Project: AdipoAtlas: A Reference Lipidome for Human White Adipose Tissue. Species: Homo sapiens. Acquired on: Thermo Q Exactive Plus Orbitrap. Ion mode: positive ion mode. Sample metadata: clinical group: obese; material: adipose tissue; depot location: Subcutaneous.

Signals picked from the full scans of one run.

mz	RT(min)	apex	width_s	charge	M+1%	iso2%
792.708	17.68	7.4e7	31	1	56	15
158.027	17.71	2.2e7	3	-	-	-
895.758	17.71	5.9e6	39	1	34	-
100.076	17.74	4.2e6	4	-	-	-
158.027	17.75	2.3e7	3	-	-	-
146.980	17.75	4.1e6	10	-	-	-
818.723	17.77	1.1e8	20	1	56	16
846.754	17.77	2.1e6	11	1	62	-
823.678	17.79	2.2e7	24	1	57	18
144.982	17.79	8.2e6	8	-	-	-
215.089	17.79	2.2e6	17	-	-	-
839.652	17.81	1.1e7	25	1	54	16
214.084	17.87	2.3e6	9	-	-	-
158.027	17.89	2.6e7	5	1	7	-
216.086	17.89	1.4e7	106	-	-	-
141.000	17.89	8.1e6	4	-	-	-
103.956	17.89	2.3e6	6	-	-	-
215.089	17.89	2.3e6	4	-	-	-
144.982	17.90	9.1e6	9	-	-	-
159.011	17.91	2.1e6	14	-	-	-
141.000	17.93	7.5e6	4	-	-	-
842.723	17.94	2.7e6	15	-	-	-
214.085	17.94	2.2e6	6	-	-	-
843.726	17.97	1.9e6	12	-	-	-
118.087	18.00	1.9e6	4	-	-	-
159.011	18.01	2.0e6	7	-	-	-
149.023	18.05	2.7e6	38	-	-	-
158.027	18.06	2.5e7	9	-	-	-
141.000	18.06	8.2e6	7	-	-	-
118.087	18.06	2.3e6	29	-	-	-
226.952	18.07	2.4e6	12	1	4	-
215.089	18.07	2.4e6	10	-	-	-
146.980	18.09	4.3e6	23	-	-	-
214.084	18.11	2.2e6	18	-	-	-
873.694	18.13	3.0e6	14	-	-	-
226.952	18.13	2.3e6	4	-	-	-
100.076	18.14	4.3e6	8	-	-	-
103.132	18.16	1.0e7	44	-	-	-
141.000	18.17	7.3e6	3	-	-	-
226.952	18.18	2.3e6	8	-	-	-
215.089	18.19	2.3e6	12	-	-	-
214.084	18.19	2.1e6	6	-	-	-
754.692	18.19	2.3e6	17	-	-	-
146.980	18.21	4.2e6	6	-	-	-
103.956	18.21	2.5e6	13	-	-	-
849.694	18.23	1.7e7	46	1	61	-
141.000	18.24	7.3e6	4	-	-	-
158.027	18.25	2.4e7	4	-	-	-
865.668	18.25	9.6e6	44	1	56	-
780.707	18.25	6.9e6	18	-	-	-
100.076	18.26	4.4e6	4	-	-	-
158.027	18.29	2.6e7	4	-	-	-
146.980	18.29	3.9e6	4	-	-	-
781.711	18.30	3.8e6	18	-	-	-
214.095	18.30	2.3e6	86	1	9	-
214.084	18.32	2.2e6	15	-	-	-
215.089	18.32	2.4e6	3	-	-	-
141.000	18.38	7.4e6	7	-	-	-
144.982	18.39	8.8e6	14	-	-	-
215.089	18.39	2.3e6	22	-	-	-
146.980	18.40	3.9e6	11	-	-	-
226.952	18.42	2.2e6	8	-	-	-
158.027	18.45	2.4e7	7	-	-	-
141.000	18.45	7.6e6	8	-	-	-
100.076	18.45	4.2e6	3	-	-	-
214.085	18.45	2.4e6	16	-	-	-
159.011	18.49	2.1e6	56	-	-	-
100.076	18.50	4.3e6	11	-	-	-
847.748	18.51	2.8e6	18	-	-	-
807.727	18.51	4.8e6	35	-	-	-
146.980	18.52	3.8e6	5	-	-	-
214.095	18.53	2.2e6	9	-	-	-
844.739	18.54	7.9e7	19	1	58	-
851.701	18.54	3.2e6	45	1	21	5
103.956	18.54	2.3e6	7	-	-	-
846.745	18.57	1.4e7	18	-	-	-
894.754	18.57	1.1e7	14	1	63	-
144.982	18.57	9.1e6	10	-	-	-
899.710	18.58	2.9e6	16	-	-	-
141.000	18.61	7.9e6	8	-	-	-
146.980	18.61	3.9e6	4	-	-	-
103.132	18.63	9.6e6	9	-	-	-
146.980	18.64	3.9e6	2	-	-	-
103.956	18.65	2.2e6	5	-	-	-
214.084	18.66	2.3e6	6	-	-	-
920.770	18.67	9.4e6	20	1	68	24
158.027	18.68	2.6e7	4	-	-	-
925.725	18.69	2.7e6	19	1	66	23
103.956	18.69	2.0e6	3	-	-	-
214.095	18.71	2.1e6	16	1	10	-
806.723	18.72	8.2e6	35	-	-	-
149.023	18.74	2.7e6	29	-	-	-
144.982	18.75	9.2e6	5	-	-	-
141.000	18.75	8.2e6	4	-	-	-
811.678	18.75	2.2e6	35	1	51	18
146.980	18.77	4.2e6	10	-	-	-
226.952	18.77	2.3e6	21	-	-	-
144.982	18.77	8.4e6	2	-	-	-
103.132	18.78	1.0e7	9	-	-	-
214.084	18.78	2.4e6	8	-	-	-
100.076	18.79	4.5e6	9	-	-	-
215.089	18.79	2.2e6	8	-	-	-
141.000	18.80	7.7e6	10	-	-	-
214.084	18.81	2.5e6	4	-	-	-
873.694	18.82	2.1e6	14	1	66	-
868.739	18.83	6.5e6	15	1	60	-
118.087	18.84	2.0e6	37	-	-	-
144.982	18.85	8.9e6	50	-	-	-
837.694	18.85	2.9e6	16	1	60	19
833.742	18.86	6.1e6	22	-	-	-
226.952	18.86	2.3e6	13	-	-	-
832.739	18.90	1.1e7	22	-	-	-
199.189	18.90	2.1e6	75	1	7	-
215.089	18.92	2.4e6	8	-	-	-
214.084	18.92	2.4e6	8	-	-	-
834.745	18.92	2.0e6	21	-	-	-
146.980	18.95	3.9e6	5	-	-	-
876.713	19.01	1.1e7	19	1	33	7
870.755	19.02	1.1e8	16	1	61	18
891.684	19.02	9.4e6	18	1	59	19
158.027	19.02	2.3e7	5	-	-	-
103.956	19.02	2.2e6	12	-	-	-
875.710	19.03	2.0e7	18	-	-	-
214.095	19.03	2.3e6	17	-	-	-
146.980	19.04	3.8e6	8	-	-	-
215.089	19.09	2.2e6	11	-	-	-
214.084	19.09	2.0e6	9	-	-	-
141.000	19.11	7.0e6	4	-	-	-
917.699	19.12	6.3e6	16	-	-	-
896.770	19.13	7.6e7	19	1	64	-
902.729	19.13	8.7e6	16	1	36	-
901.725	19.15	1.4e7	15	-	-	-
141.000	19.16	7.6e6	5	-	-	-
918.703	19.18	4.3e6	15	-	-	-
215.089	19.18	2.3e6	6	-	-	-
159.011	19.20	2.2e6	67	-	-	-
146.980	19.21	3.9e6	12	-	-	-
214.095	19.21	2.0e6	23	-	-	-
158.027	19.21	2.5e7	7	-	-	-
789.637	19.22	2.8e6	10	1	56	14
773.663	19.23	7.2e6	10	1	50	13
214.084	19.26	2.2e6	15	-	-	-
100.076	19.27	4.5e6	21	-	-	-
768.707	19.28	6.9e7	14	1	50	14
700.627	19.28	1.2e7	11	1	45	11
683.601	19.28	2.3e6	12	1	52	13
705.582	19.28	2.0e6	9	1	48	16
158.027	19.29	2.4e7	8	-	-	-
215.089	19.29	2.2e6	5	-	-	-
103.956	19.29	2.1e6	7	-	-	-
799.678	19.34	2.0e7	13	1	50	15
103.132	19.34	7.8e6	3	-	-	-
815.652	19.34	7.3e6	12	1	55	16
844.739	19.34	1.8e7	14	1	57	-
215.089	19.37	2.1e6	11	-	-	-
102.128	19.39	1.0e8	5	-	-	-
214.084	19.39	2.2e6	12	-	-	-
141.000	19.43	7.6e6	9	-	-	-
100.076	19.44	4.3e6	5	-	-	-
521.457	19.45	2.7e6	22	1	37	-
920.770	19.47	2.0e7	15	1	62	-
947.789	19.47	4.6e6	22	-	-	-
848.770	19.47	2.5e6	6	1	62	-
141.000	19.50	6.7e6	4	-	-	-
146.980	19.50	3.4e6	12	-	-	-
820.780	19.50	2.2e6	24	1	53	-
946.785	19.52	6.8e6	21	-	-	-
948.792	19.52	1.9e6	20	-	-	-
823.748	19.53	1.4e7	33	-	-	-
100.076	19.53	4.2e6	3	-	-	-
158.027	19.57	2.1e7	3	-	-	-
215.089	19.57	2.2e6	4	-	-	-
820.698	19.60	2.4e6	16	1	40	18
820.707	19.60	2.0e6	5	1	50	22
858.754	19.61	1.1e7	31	1	72	20
103.956	19.61	1.9e6	43	-	-	-
158.027	19.62	2.1e7	4	-	-	-
100.076	19.62	4.0e6	4	-	-	-
214.084	19.64	2.0e6	13	-	-	-
141.000	19.66	7.0e6	3	-	-	-
146.980	19.66	3.2e6	8	-	-	-
158.027	19.67	2.2e7	4	-	-	-
102.128	19.70	1.0e8	2	-	-	-
146.980	19.71	3.2e6	7	-	-	-
884.770	19.72	5.3e6	29	1	61	-
102.128	19.73	1.0e8	4	1	0	-
215.089	19.76	2.3e6	10	-	-	-
102.128	19.77	1.1e8	8	-	-	-
141.000	19.77	7.2e6	7	-	-	-
214.084	19.77	2.2e6	13	-	-	-
144.982	19.78	7.4e6	47	-	-	-
158.027	19.79	2.2e7	8	-	-	-
842.671	19.80	4.7e6	32	-	-	-
214.084	19.80	2.1e6	18	-	-	-
825.694	19.82	2.1e7	32	1	58	17
841.668	19.83	7.8e6	33	-	-	-
824.751	19.85	2.4e6	33	1	21	-
100.076	19.85	4.1e6	17	-	-	-
102.128	19.87	9.5e7	3	-	-	-
141.000	19.87	6.7e6	6	-	-	-
215.089	19.88	2.1e6	7	-	-	-
782.723	19.91	4.0e6	17	-	-	-
158.027	19.92	2.1e7	2	1	9	-
846.795	19.93	3.2e6	8	1	60	21
783.726	19.95	2.1e6	16	-	-	-
214.095	19.96	2.0e6	21	-	-	-
851.709	19.98	2.6e7	23	1	59	20
141.000	19.98	7.0e6	7	-	-	-
867.683	19.98	1.0e7	23	1	54	-
102.128	20.01	8.5e7	6	-	-	-
158.027	20.04	2.0e7	3	-	-	-
102.128	20.09	8.6e7	3	1	0	-
158.027	20.11	2.1e7	5	-	-	-
141.000	20.11	7.0e6	7	-	-	-
100.076	20.11	3.9e6	4	-	-	-
102.128	20.12	9.1e7	4	1	0	-
215.089	20.12	2.0e6	11	-	-	-
102.128	20.16	9.3e7	3	-	-	-
214.084	20.16	2.0e6	23	-	-	-
922.785	20.17	5.3e7	26	1	63	22
102.530	20.17	2.4e6	20	-	-	-
102.128	20.18	9.6e7	3	-	-	-
215.089	20.18	2.2e6	5	-	-	-
870.754	20.19	6.0e6	15	-	-	-
100.076	20.19	4.2e6	8	-	-	-
927.741	20.20	3.6e6	17	-	-	-
146.980	20.21	3.3e6	9	-	-	-
871.758	20.24	3.7e6	14	-	-	-
102.128	20.25	1.0e8	2	-	-	-
948.801	20.26	1.0e7	15	1	70	24
141.000	20.28	6.7e6	2	-	-	-
100.076	20.28	4.2e6	13	-	-	-
102.128	20.29	1.0e8	2	1	8	-
928.744	20.30	2.7e6	19	1	34	-
141.000	20.30	7.3e6	3	-	-	-
215.089	20.30	2.1e6	3	-	-	-
146.980	20.31	2.9e6	6	-	-	-
214.084	20.31	2.3e6	19	-	-	-
158.027	20.33	2.3e7	4	-	-	-
214.095	20.33	2.2e6	19	-	-	-
102.128	20.36	1.1e8	5	-	-	-
782.723	20.36	1.0e7	11	1	51	15
878.729	20.40	1.7e7	51	1	31	-
894.703	20.40	6.3e6	50	1	33	-
158.027	20.42	2.0e7	3	-	-	-
141.000	20.42	6.6e6	3	-	-	-
893.699	20.43	1.1e7	50	-	-	-
102.128	20.43	8.8e7	2	1	0	-
877.725	20.44	2.9e7	51	-	-	-
872.814	20.44	3.3e6	8	1	58	-
808.739	20.45	3.8e7	16	1	56	17
158.027	20.45	2.2e7	5	-	-	-
141.000	20.45	6.7e6	3	-	-	-
215.089	20.45	2.4e6	9	-	-	-
102.128	20.46	9.3e7	8	-	-	-
873.729	20.47	2.1e6	25	1	34	-
100.076	20.50	3.7e6	4	-	-	-
872.815	20.50	3.3e6	7	-	-	-
141.000	20.51	7.0e6	5	-	-	-
215.089	20.52	1.9e6	4	-	-	-
901.795	20.53	1.5e7	27	1	20	-
100.087	20.56	3.2e6	20	-	-	-
158.027	20.58	2.2e7	5	-	-	-
100.076	20.58	3.6e6	3	-	-	-
834.754	20.60	6.1e7	19	1	55	16
158.027	20.62	2.1e7	3	-	-	-
215.089	20.62	2.0e6	7	-	-	-
837.764	20.62	2.3e6	17	-	-	-
214.084	20.64	2.0e6	18	-	-	-
102.128	20.65	9.3e7	4	-	-	-
100.076	20.65	4.6e6	6	-	-	-
872.815	20.67	3.1e6	10	1	60	-
158.027	20.68	2.2e7	4	-	-	-
141.000	20.72	7.1e6	4	-	-	-
100.076	20.73	3.8e6	4	-	-	-
102.128	20.74	9.2e7	5	-	-	-
214.085	20.74	2.1e6	9	-	-	-
158.027	20.75	2.2e7	5	-	-	-
911.788	20.76	2.3e6	26	-	-	-
102.128	20.77	9.0e7	2	1	0	-
100.076	20.78	4.1e6	2	-	-	-
910.785	20.79	3.3e6	29	-	-	-
215.089	20.80	2.1e6	4	-	-	-
102.128	20.81	9.6e7	2	-	-	-
100.087	20.81	2.6e6	11	-	-	-
919.715	20.82	6.2e6	38	-	-	-
215.089	20.82	2.0e6	2	-	-	-
158.027	20.83	2.2e7	4	-	-	-
141.000	20.83	6.9e6	2	-	-	-
904.744	20.85	1.1e7	37	-	-	-
920.718	20.86	3.9e6	36	1	40	-
103.132	20.87	7.1e6	4	-	-	-
141.000	20.87	6.8e6	3	-	-	-
214.084	20.88	2.1e6	10	-	-	-
102.128	20.89	1.1e8	8	-	-	-
903.741	20.89	1.6e7	38	-	-	-
905.747	20.89	3.3e6	36	1	29	-
215.089	20.90	2.1e6	7	-	-	-
158.027	20.93	2.4e7	10	-	-	-
103.132	20.93	8.4e6	17	-	-	-
103.956	20.93	2.0e6	43	-	-	-
146.980	20.94	3.1e6	12	1	9	-
839.710	20.96	2.7e6	14	-	-	-
141.000	20.98	7.8e6	7	-	-	-
214.084	20.98	2.3e6	18	-	-	-
146.980	20.99	3.0e6	3	-	-	-
144.982	21.00	6.1e6	4	-	-	-
215.089	21.00	2.5e6	4	-	-	-
102.128	21.01	1.1e8	3	-	-	-
146.980	21.02	3.6e6	11	-	-	-
141.000	21.03	7.5e6	2	-	-	-
860.770	21.04	9.5e7	15	1	62	19
865.725	21.04	7.3e6	21	-	-	-
796.739	21.04	3.7e6	11	1	58	18
901.725	21.05	2.2e6	14	1	57	-
866.729	21.07	4.1e6	20	-	-	-
102.530	21.07	2.6e6	5	3	21	-
881.699	21.07	2.3e6	25	-	-	-
102.128	21.07	1.0e8	3	1	0	-
896.770	21.07	1.7e7	13	1	64	-
141.000	21.07	7.5e6	3	-	-	-
102.754	21.10	2.0e6	16	-	-	-
102.530	21.11	3.4e6	3	3	35	-
102.642	21.11	2.2e6	6	3	18	-
158.027	21.12	2.3e7	4	-	-	-
214.095	21.12	2.1e6	53	-	-	-
922.786	21.13	7.6e7	13	1	65	-
944.718	21.13	2.1e6	18	-	-	-
948.801	21.16	1.5e7	17	1	67	24
141.000	21.16	7.1e6	4	-	-	-
886.786	21.18	3.6e7	16	1	62	21
927.741	21.18	7.9e6	18	1	64	-
943.715	21.18	3.4e6	17	-	-	-
891.741	21.18	3.4e6	19	1	65	25
214.085	21.19	2.0e6	9	-	-	-
141.000	21.22	7.5e6	5	-	-	-
100.076	21.23	4.3e6	26	-	-	-
103.956	21.23	2.1e6	4	-	-	-
158.027	21.24	2.4e7	7	-	-	-
215.089	21.25	2.3e6	13	-	-	-
199.189	21.26	2.0e6	107	-	-	-
214.085	21.26	2.2e6	8	-	-	-
216.085	21.29	1.4e7	145	-	-	-
929.757	21.30	5.2e6	24	1	65	22
158.027	21.31	2.3e7	10	-	-	-
100.076	21.31	4.2e6	4	-	-	-
146.980	21.32	3.8e6	10	-	-	-
149.023	21.32	2.4e6	24	-	-	-
103.956	21.32	2.0e6	8	-	-	-
141.000	21.32	7.3e6	10	-	-	-
945.731	21.33	2.3e6	15	1	77	26
214.084	21.35	2.0e6	10	-	-	-
144.982	21.36	8.1e6	9	-	-	-
159.011	21.36	2.1e6	12	-	-	-
215.089	21.37	2.2e6	2	-	-	-
802.697	21.39	4.3e6	9	-	-	-
817.668	21.40	3.3e6	8	1	54	-
215.089	21.40	2.0e6	3	-	-	-
214.084	21.41	2.0e6	11	-	-	-
801.694	21.42	8.5e6	8	-	-	-
159.011	21.43	1.9e6	15	-	-	-
102.128	21.44	9.6e7	3	1	0	-
158.027	21.44	2.1e7	4	-	-	-
146.980	21.44	3.7e6	16	-	-	-
215.089	21.44	2.0e6	20	-	-	-
141.000	21.45	6.6e6	4	-	-	-
843.683	21.46	7.4e6	11	1	59	19
103.956	21.47	1.9e6	13	-	-	-
827.709	21.49	2.0e7	13	1	60	-
158.027	21.51	1.7e7	5	-	-	-
822.795	21.51	4.7e6	8	1	63	16
822.787	21.51	3.3e6	5	-	-	-
141.000	21.51	6.4e6	4	-	-	-
577.519	21.52	2.3e6	25	-	-	-
523.472	21.53	6.8e6	12	1	36	-
829.716	21.53	4.3e6	11	1	22	-
205.686	21.53	2.3e6	12	-	-	-
848.811	21.53	1.9e6	5	1	55	-
102.128	21.54	5.0e7	3	-	-	-
100.076	21.54	4.0e6	17	-	-	-
550.491	21.57	3.0e6	16	-	-	-
158.027	21.58	1.8e7	5	-	-	-
848.810	21.59	4.3e6	5	1	57	-
549.488	21.62	7.0e6	20	-	-	-
212.190	21.62	2.6e6	5	2	23	-
848.812	21.64	6.1e6	4	-	-	-
848.715	21.64	2.7e6	10	1	58	-
141.000	21.66	5.8e6	20	-	-	-
853.725	21.67	2.2e7	30	1	62	-
158.027	21.68	1.7e7	4	-	-	-
869.699	21.68	6.2e6	30	1	67	-
212.190	21.68	2.9e6	11	-	-	-
102.128	21.69	3.1e7	2	-	-	-
852.782	21.70	7.4e6	19	1	17	-
855.731	21.72	4.0e6	30	-	-	-
874.829	21.76	2.9e6	6	1	60	-
158.027	21.77	1.8e7	3	-	-	-
575.503	21.77	4.3e6	31	-	-	-
849.816	21.77	2.5e6	5	-	-	-
100.076	21.78	4.1e6	9	-	-	-
